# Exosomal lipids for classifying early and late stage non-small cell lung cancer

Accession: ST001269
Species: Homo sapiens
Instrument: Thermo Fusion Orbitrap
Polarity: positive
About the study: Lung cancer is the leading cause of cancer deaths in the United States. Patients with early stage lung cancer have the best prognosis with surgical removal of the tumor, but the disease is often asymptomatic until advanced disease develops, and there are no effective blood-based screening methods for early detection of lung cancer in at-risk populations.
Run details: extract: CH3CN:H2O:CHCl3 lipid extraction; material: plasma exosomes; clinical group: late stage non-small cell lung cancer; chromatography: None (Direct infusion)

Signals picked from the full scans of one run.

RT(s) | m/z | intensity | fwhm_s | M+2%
52 | 869.700 | 6.3e4 | 38 | -
57 | 300.201 | 1.2e5 | 32 | -
57 | 946.786 | 5.6e4 | 38 | -
68 | 669.441 | 8.3e4 | 43 | -
68 | 766.575 | 4.7e4 | 48 | -
68 | 767.695 | 4.6e4 | 32 | -
74 | 676.864 | 1.0e5 | 92 | -
74 | 641.149 | 8.7e4 | 86 | -
74 | 974.813 | 6.8e4 | 65 | -
74 | 703.867 | 6.6e4 | 70 | -
74 | 869.742 | 6.0e4 | 65 | -
74 | 465.143 | 6.0e4 | 32 | -
74 | 850.555 | 5.9e4 | 43 | -
79 | 877.805 | 4.6e6 | 38 | -
79 | 907.772 | 2.7e5 | 27 | -
79 | 776.807 | 1.0e5 | 86 | -
79 | 429.089 | 8.9e4 | 108 | -
79 | 628.859 | 6.6e4 | 86 | -
79 | 446.123 | 6.6e4 | 59 | -
79 | 694.832 | 6.5e4 | 38 | -
84 | 864.801 | 1.6e5 | 48 | -
84 | 736.857 | 7.8e4 | 43 | -
84 | 706.538 | 5.4e4 | 48 | -
90 | 702.864 | 6.7e5 | 102 | -
90 | 906.826 | 1.2e5 | 81 | -
90 | 844.795 | 8.6e4 | 59 | -
90 | 709.136 | 7.3e4 | 86 | -
90 | 601.192 | 5.5e4 | 48 | -
90 | 949.805 | 4.8e4 | 32 | -
95 | 566.889 | 1.3e6 | 102 | -
95 | 430.914 | 1.2e6 | 102 | -
95 | 498.901 | 1.1e6 | 102 | -
95 | 634.876 | 9.0e5 | 102 | -
95 | 668.870 | 1.3e5 | 70 | -
95 | 560.872 | 8.7e4 | 86 | -
95 | 437.186 | 7.6e4 | 97 | -
101 | 909.788 | 1.2e5 | 65 | -
101 | 186.149 | 6.0e4 | 59 | -
106 | 924.801 | 4.5e5 | 38 | -
106 | 802.556 | 5.2e4 | 32 | -
111 | 304.248 | 7.7e4 | 81 | -
111 | 795.609 | 7.1e4 | 102 | -
111 | 644.625 | 5.9e4 | 59 | -
117 | 744.852 | 7.3e4 | 81 | -
117 | 204.089 | 6.6e4 | 113 | -
117 | 630.804 | 5.7e4 | 59 | -
122 | 877.805 | 5.0e6 | 38 | -
122 | 952.833 | 6.8e4 | 92 | -
122 | 593.598 | 6.5e4 | 81 | -
122 | 645.558 | 5.1e4 | 81 | -
138 | 864.802 | 2.1e5 | 48 | -
138 | 1219.091 | 7.5e4 | 108 | -
144 | 219.174 | 6.3e6 | 48 | -
144 | 195.102 | 4.2e6 | 43 | -
144 | 288.290 | 3.7e6 | 59 | -
144 | 193.122 | 3.6e6 | 38 | 9
144 | 810.601 | 2.5e6 | 102 | -
144 | 851.789 | 2.4e6 | 97 | -
144 | 221.154 | 1.9e6 | 38 | -
144 | 388.254 | 1.6e6 | 27 | -
144 | 898.786 | 1.5e6 | 27 | -
144 | 432.280 | 1.5e6 | 32 | -
144 | 235.169 | 1.4e6 | 54 | -
144 | 244.263 | 1.3e6 | 54 | -
144 | 279.232 | 1.3e6 | 38 | -
144 | 879.741 | 1.2e6 | 59 | -
144 | 316.321 | 1.1e6 | 54 | -
144 | 344.228 | 1.1e6 | 32 | -
144 | 476.307 | 1.0e6 | 48 | -
144 | 529.462 | 8.4e5 | 27 | -
144 | 853.726 | 7.7e5 | 81 | -
144 | 764.574 | 7.0e5 | 22 | -
144 | 249.185 | 6.9e5 | 22 | -
144 | 924.801 | 6.3e5 | 38 | -
144 | 520.333 | 6.2e5 | 48 | -
144 | 905.836 | 6.1e5 | 91 | -
144 | 209.117 | 5.8e5 | 38 | -
144 | 255.159 | 5.4e5 | 22 | -
144 | 300.202 | 5.1e5 | 38 | -
144 | 327.201 | 4.6e5 | 22 | -
144 | 272.295 | 4.2e5 | 59 | -
144 | 813.620 | 4.0e5 | 81 | -
144 | 564.359 | 3.8e5 | 48 | -
144 | 223.133 | 3.8e5 | 22 | -
144 | 283.190 | 3.7e5 | 32 | -
144 | 179.107 | 3.7e5 | 48 | -
144 | 792.606 | 3.7e5 | 22 | -
144 | 750.559 | 3.6e5 | 22 | -
144 | 905.757 | 3.5e5 | 97 | -
144 | 277.216 | 3.4e5 | 22 | -
144 | 239.149 | 3.4e5 | 38 | -
144 | 907.772 | 3.4e5 | 65 | -
144 | 692.480 | 3.2e5 | 32 | -
144 | 256.175 | 3.0e5 | 22 | -
144 | 694.496 | 2.7e5 | 38 | -
144 | 239.128 | 2.6e5 | 38 | -
144 | 582.465 | 2.6e5 | 22 | -
144 | 736.543 | 2.5e5 | 54 | -
144 | 578.514 | 2.5e5 | 32 | -
144 | 217.159 | 2.4e5 | 43 | -
144 | 371.228 | 2.4e5 | 27 | -
144 | 836.616 | 2.4e5 | 70 | -
144 | 778.590 | 2.4e5 | 22 | -
144 | 796.739 | 2.4e5 | 102 | -
144 | 225.112 | 2.2e5 | 48 | -
144 | 331.224 | 2.2e5 | 43 | -
144 | 472.275 | 2.2e5 | 22 | -
144 | 560.328 | 2.2e5 | 48 | -
144 | 516.302 | 2.1e5 | 38 | -
144 | 269.138 | 2.1e5 | 22 | -
144 | 299.185 | 2.0e5 | 38 | -
144 | 369.384 | 2.0e5 | 48 | -
144 | 241.143 | 2.0e5 | 32 | -
144 | 333.204 | 1.9e5 | 48 | -
144 | 304.285 | 1.8e5 | 38 | -
144 | 932.864 | 1.8e5 | 54 | -
144 | 608.385 | 1.8e5 | 54 | -
144 | 251.164 | 1.7e5 | 38 | -
144 | 191.107 | 1.7e5 | 43 | -
144 | 428.249 | 1.7e5 | 27 | -
144 | 207.174 | 1.6e5 | 32 | -
144 | 604.354 | 1.6e5 | 43 | -
144 | 311.222 | 1.5e5 | 22 | -
144 | 948.859 | 1.5e5 | 22 | -
144 | 269.175 | 1.5e5 | 22 | -
144 | 283.175 | 1.5e5 | 38 | -
144 | 303.193 | 1.5e5 | 43 | -
144 | 473.399 | 1.5e5 | 22 | -
144 | 237.148 | 1.4e5 | 22 | -
144 | 928.833 | 1.4e5 | 102 | -
144 | 411.431 | 1.4e5 | 38 | -
144 | 205.159 | 1.4e5 | 54 | -
144 | 285.170 | 1.4e5 | 38 | -
144 | 237.185 | 1.4e5 | 32 | -
144 | 313.201 | 1.3e5 | 32 | -
144 | 648.380 | 1.3e5 | 48 | -
144 | 295.190 | 1.3e5 | 22 | -
144 | 253.143 | 1.3e5 | 43 | -
144 | 203.143 | 1.2e5 | 38 | -
144 | 233.154 | 1.2e5 | 38 | -
144 | 309.242 | 1.2e5 | 32 | -
144 | 281.211 | 1.2e5 | 43 | -
144 | 272.258 | 1.2e5 | 32 | -
144 | 328.248 | 1.2e5 | 32 | -
144 | 209.154 | 1.1e5 | 59 | -
144 | 263.164 | 1.1e5 | 27 | -
144 | 220.182 | 1.1e5 | 54 | -
144 | 275.162 | 1.1e5 | 54 | -
144 | 946.843 | 1.0e5 | 43 | -
144 | 225.149 | 1.0e5 | 48 | -
144 | 291.195 | 1.0e5 | 32 | -
144 | 256.263 | 1.0e5 | 43 | -
144 | 337.329 | 9.9e4 | 27 | -
144 | 217.084 | 9.9e4 | 70 | -
144 | 430.265 | 9.3e4 | 32 | -
144 | 887.789 | 9.0e4 | 91 | -
144 | 203.107 | 9.0e4 | 108 | -
144 | 931.852 | 8.7e4 | 43 | -
144 | 410.472 | 8.6e4 | 75 | -
144 | 920.828 | 8.1e4 | 32 | -
144 | 415.212 | 8.0e4 | 102 | -
144 | 281.175 | 7.8e4 | 43 | -
144 | 828.551 | 7.5e4 | 97 | -
144 | 826.777 | 7.4e4 | 108 | -
149 | 548.504 | 4.1e5 | 22 | -
149 | 251.201 | 2.8e5 | 38 | -
149 | 173.449 | 2.0e5 | 65 | -
149 | 180.138 | 1.7e5 | 48 | -
149 | 404.329 | 1.7e5 | 22 | -
149 | 271.154 | 1.6e5 | 38 | -
149 | 253.180 | 1.5e5 | 48 | -
149 | 267.159 | 1.4e5 | 38 | -
149 | 267.195 | 1.3e5 | 38 | -
149 | 236.177 | 1.3e5 | 43 | -
149 | 265.180 | 1.2e5 | 59 | -
149 | 614.818 | 9.8e4 | 38 | -
149 | 229.199 | 8.6e4 | 91 | -
166 | 215.073 | 1.9e3 | 53 | -
166 | 178.078 | 5.4e2 | 53 | -
171 | 189.070 | 3.9e3 | 53 | -
171 | 202.074 | 1.2e3 | 29 | -
171 | 216.081 | 7.6e2 | 53 | -
171 | 1215.530 | 6.3e2 | 47 | -
171 | 1215.486 | 5.4e2 | 35 | -
171 | 205.088 | 5.2e2 | 53 | -
171 | 219.080 | 4.6e2 | 53 | -
177 | 202.081 | 1.6e3 | 35 | -
177 | 200.062 | 6.9e2 | 29 | -
177 | 345.743 | 3.8e2 | 35 | -
177 | 202.069 | 2.9e2 | 53 | -
177 | 190.078 | 2.4e2 | 23 | -
183 | 205.101 | 1.2e3 | 53 | -
183 | 190.065 | 8.4e2 | 53 | -
189 | 202.078 | 6.1e5 | 41 | -
189 | 206.109 | 7.1e2 | 53 | -
189 | 216.076 | 3.6e2 | 53 | -
189 | 960.394 | 2.8e2 | 35 | -
195 | 201.070 | 2.4e3 | 29 | -
195 | 201.969 | 4.1e2 | 47 | -
201 | 214.065 | 1.2e3 | 53 | -
201 | 1215.503 | 8.6e2 | 41 | -
207 | 205.097 | 1.4e3 | 53 | -
230 | 590.426 | 4.5e6 | 27 | 4
230 | 546.400 | 4.4e6 | 27 | 4
230 | 634.453 | 4.3e6 | 27 | 5
230 | 502.374 | 3.6e6 | 27 | -
230 | 678.479 | 3.6e6 | 27 | -
230 | 722.505 | 2.7e6 | 27 | 6
230 | 458.348 | 2.3e6 | 27 | -
230 | 766.531 | 1.7e6 | 27 | -
230 | 353.136 | 1.4e6 | 22 | -
230 | 427.378 | 1.2e6 | 22 | -
230 | 444.405 | 9.5e5 | 27 | -
230 | 810.557 | 7.8e5 | 33 | -
230 | 414.321 | 6.9e5 | 27 | -
230 | 384.217 | 5.5e5 | 22 | -
230 | 419.316 | 5.1e5 | 33 | -
230 | 449.360 | 4.6e5 | 22 | -
230 | 371.147 | 3.6e5 | 27 | -
230 | 854.584 | 3.5e5 | 27 | -
230 | 402.228 | 3.0e5 | 27 | -
230 | 560.416 | 2.9e5 | 22 | -
230 | 604.442 | 2.9e5 | 27 | -
230 | 436.309 | 2.7e5 | 27 | -
230 | 648.468 | 2.7e5 | 27 | -
230 | 574.395 | 2.7e5 | 33 | -
230 | 530.369 | 2.5e5 | 27 | -
230 | 516.390 | 2.5e5 | 27 | -
230 | 726.573 | 2.4e5 | 27 | -
230 | 692.495 | 2.4e5 | 27 | -
230 | 618.421 | 2.4e5 | 27 | -
230 | 635.411 | 2.3e5 | 27 | -
230 | 682.546 | 2.3e5 | 27 | -
230 | 662.448 | 2.3e5 | 27 | -
230 | 414.296 | 2.2e5 | 22 | -
230 | 591.385 | 2.1e5 | 27 | -
230 | 594.161 | 2.1e5 | 22 | -
230 | 770.599 | 2.0e5 | 27 | -
230 | 679.438 | 2.0e5 | 22 | -
230 | 706.474 | 1.9e5 | 22 | -
230 | 480.335 | 1.9e5 | 33 | -
230 | 814.624 | 1.9e5 | 38 | -
230 | 638.520 | 1.9e5 | 27 | -
230 | 723.464 | 1.9e5 | 22 | -
230 | 486.343 | 1.9e5 | 27 | -
230 | 683.283 | 1.9e5 | 27 | -
230 | 556.442 | 1.8e5 | 27 | -
230 | 547.359 | 1.7e5 | 27 | -
230 | 512.416 | 1.7e5 | 27 | -
230 | 604.406 | 1.7e5 | 27 | -
230 | 472.363 | 1.7e5 | 27 | -
230 | 648.432 | 1.6e5 | 33 | -
230 | 560.379 | 1.6e5 | 27 | -
230 | 898.610 | 1.6e5 | 33 | -
230 | 736.521 | 1.6e5 | 33 | -
230 | 692.458 | 1.5e5 | 27 | -
230 | 441.298 | 1.5e5 | 33 | -
230 | 665.272 | 1.4e5 | 27 | -
230 | 767.490 | 1.4e5 | 22 | -
230 | 442.316 | 1.3e5 | 22 | -
230 | 516.353 | 1.3e5 | 22 | -
230 | 732.374 | 1.3e5 | 27 | -
230 | 348.181 | 1.3e5 | 22 | -
230 | 418.222 | 1.3e5 | 22 | -
230 | 750.500 | 1.2e5 | 38 | -
230 | 472.327 | 9.0e4 | 22 | -
230 | 794.526 | 8.7e4 | 22 | -
235 | 810.601 | 2.0e6 | 27 | -
235 | 898.786 | 1.2e6 | 27 | -
235 | 879.741 | 1.1e6 | 27 | -
235 | 796.739 | 2.1e5 | 108 | -
235 | 420.885 | 2.0e5 | 135 | -
235 | 537.169 | 9.5e4 | 323 | -
235 | 433.331 | 6.7e4 | 44 | -
241 | 300.202 | 4.0e5 | 27 | -
241 | 890.817 | 2.8e5 | 33 | -
241 | 352.898 | 1.1e5 | 140 | -
241 | 582.465 | 9.9e4 | 38 | -
241 | 235.206 | 8.4e4 | 188 | -
241 | 428.249 | 7.2e4 | 38 | -
246 | 924.801 | 5.2e5 | 43 | -
246 | 907.772 | 2.8e5 | 49 | -
246 | 764.574 | 2.5e5 | 43 | -
246 | 792.605 | 1.4e5 | 65 | -
246 | 229.272 | 1.1e5 | 253 | -
246 | 928.825 | 9.3e4 | 54 | -
246 | 808.739 | 8.7e4 | 59 | -
246 | 220.182 | 8.2e4 | 54 | -
246 | 735.573 | 8.1e4 | 344 | -
246 | 214.180 | 8.0e4 | 81 | -
246 | 593.598 | 7.3e4 | 70 | -
246 | 199.169 | 7.3e4 | 75 | -
246 | 186.149 | 7.1e4 | 70 | -
246 | 265.180 | 6.9e4 | 59 | -
246 | 880.833 | 6.9e4 | 32 | -
246 | 299.314 | 6.4e4 | 91 | -
251 | 877.805 | 5.7e6 | 108 | -
251 | 851.789 | 1.8e6 | 60 | -
251 | 647.459 | 9.6e5 | 215 | 10
251 | 813.620 | 3.6e5 | 135 | -
251 | 905.757 | 3.1e5 | 43 | -
251 | 836.616 | 2.2e5 | 48 | -
251 | 750.559 | 1.4e5 | 65 | -
251 | 909.787 | 1.4e5 | 54 | -
251 | 772.585 | 1.0e5 | 59 | -
257 | 590.392 | 8.6e4 | 32 | -
257 | 828.551 | 7.0e4 | 65 | -
257 | 267.195 | 6.4e4 | 59 | -
257 | 333.204 | 5.8e4 | 113 | -
267 | 446.123 | 7.9e4 | 48 | -
267 | 304.248 | 6.3e4 | 43 | -
267 | 829.725 | 6.3e4 | 65 | -
267 | 269.138 | 5.6e4 | 43 | -
267 | 465.143 | 5.4e4 | 22 | -
278 | 760.822 | 1.3e5 | 97 | -
278 | 567.892 | 1.1e5 | 124 | -
278 | 709.136 | 8.3e4 | 124 | -
278 | 573.161 | 8.3e4 | 59 | -
278 | 331.224 | 6.4e4 | 59 | -
284 | 488.872 | 2.3e5 | 113 | -
284 | 368.883 | 1.0e5 | 108 | -
284 | 437.186 | 8.7e4 | 86 | -
284 | 776.807 | 7.3e4 | 65 | -
284 | 628.859 | 7.1e4 | 43 | -
289 | 836.616 | 1.9e5 | 38 | -
289 | 909.787 | 1.2e5 | 86 | -
289 | 560.872 | 8.5e4 | 59 | -
289 | 300.895 | 7.0e4 | 59 | -
289 | 562.816 | 6.8e4 | 48 | -
289 | 694.832 | 5.5e4 | 65 | -
300 | 907.772 | 2.9e5 | 43 | -
300 | 676.864 | 1.1e5 | 344 | -
300 | 635.879 | 9.0e4 | 108 | -
300 | 431.917 | 6.9e4 | 48 | -
300 | 515.891 | 6.8e4 | 27 | -
300 | 601.192 | 6.5e4 | 65 | -
305 | 624.847 | 2.3e5 | 113 | -
305 | 499.905 | 7.5e4 | 65 | -
305 | 703.867 | 7.3e4 | 32 | -
305 | 744.852 | 7.2e4 | 70 | -
305 | 204.089 | 5.8e4 | 97 | -
305 | 777.123 | 5.6e4 | 38 | -
310 | 708.820 | 1.3e5 | 129 | -
310 | 684.203 | 6.5e4 | 27 | -
310 | 564.499 | 6.1e4 | 54 | -
310 | 596.899 | 6.0e4 | 38 | -
316 | 924.801 | 4.1e5 | 65 | -
316 | 356.069 | 6.0e4 | 59 | -
316 | 643.527 | 5.6e4 | 43 | -
321 | 269.138 | 8.1e4 | 43 | -
327 | 851.789 | 1.6e6 | 59 | -
327 | 465.143 | 6.0e4 | 38 | -
327 | 312.326 | 5.8e4 | 65 | -
332 | 898.786 | 1.3e6 | 70 | -
332 | 329.243 | 7.4e4 | 70 | -
332 | 237.148 | 5.9e4 | 38 | -
337 | 810.601 | 2.1e6 | 75 | -
337 | 907.772 | 3.3e5 | 65 | -
337 | 836.616 | 2.4e5 | 59 | -
337 | 619.743 | 1.0e5 | 210 | -
337 | 1000.788 | 9.4e4 | 113 | -
337 | 649.428 | 9.0e4 | 81 | -
337 | 579.518 | 6.7e4 | 59 | -
337 | 952.833 | 6.6e4 | 22 | -
337 | 410.472 | 6.4e4 | 65 | -
337 | 816.708 | 6.3e4 | 32 | -
337 | 606.546 | 5.8e4 | 38 | -
337 | 252.159 | 5.8e4 | 59 | -
343 | 877.805 | 5.7e6 | 59 | -
343 | 879.741 | 1.4e6 | 54 | -
343 | 785.588 | 8.0e5 | 140 | -
343 | 924.801 | 5.4e5 | 54 | -
343 | 905.836 | 5.3e5 | 173 | -
343 | 880.833 | 7.8e4 | 65 | -
343 | 431.388 | 6.2e4 | 22 | -
354 | 906.826 | 1.1e5 | 135 | -
354 | 520.421 | 6.1e4 | 54 | -
359 | 684.203 | 6.7e4 | 65 | -
364 | 909.788 | 1.2e5 | 59 | -
364 | 437.186 | 8.4e4 | 38 | -
364 | 331.224 | 7.7e4 | 43 | -
364 | 560.872 | 7.4e4 | 27 | -
364 | 928.745 | 7.4e4 | 81 | -
364 | 253.180 | 7.1e4 | 113 | -
370 | 446.123 | 7.8e4 | 124 | -
370 | 220.182 | 7.0e4 | 70 | -
370 | 299.185 | 6.7e4 | 140 | -
375 | 864.801 | 2.4e5 | 140 | -
375 | 829.725 | 7.4e4 | 54 | -
375 | 688.603 | 7.0e4 | 27 | -
380 | 497.343 | 9.4e4 | 248 | -
380 | 209.154 | 7.4e4 | 38 | -
380 | 611.184 | 7.2e4 | 65 | -
380 | 806.508 | 6.5e4 | 59 | -
391 | 880.831 | 1.7e5 | 65 | -
391 | 634.418 | 1.2e5 | 48 | -
391 | 799.678 | 1.1e5 | 183 | -
391 | 605.067 | 1.0e5 | 361 | -
391 | 561.041 | 9.9e4 | 59 | -
391 | 391.230 | 9.0e4 | 118 | -
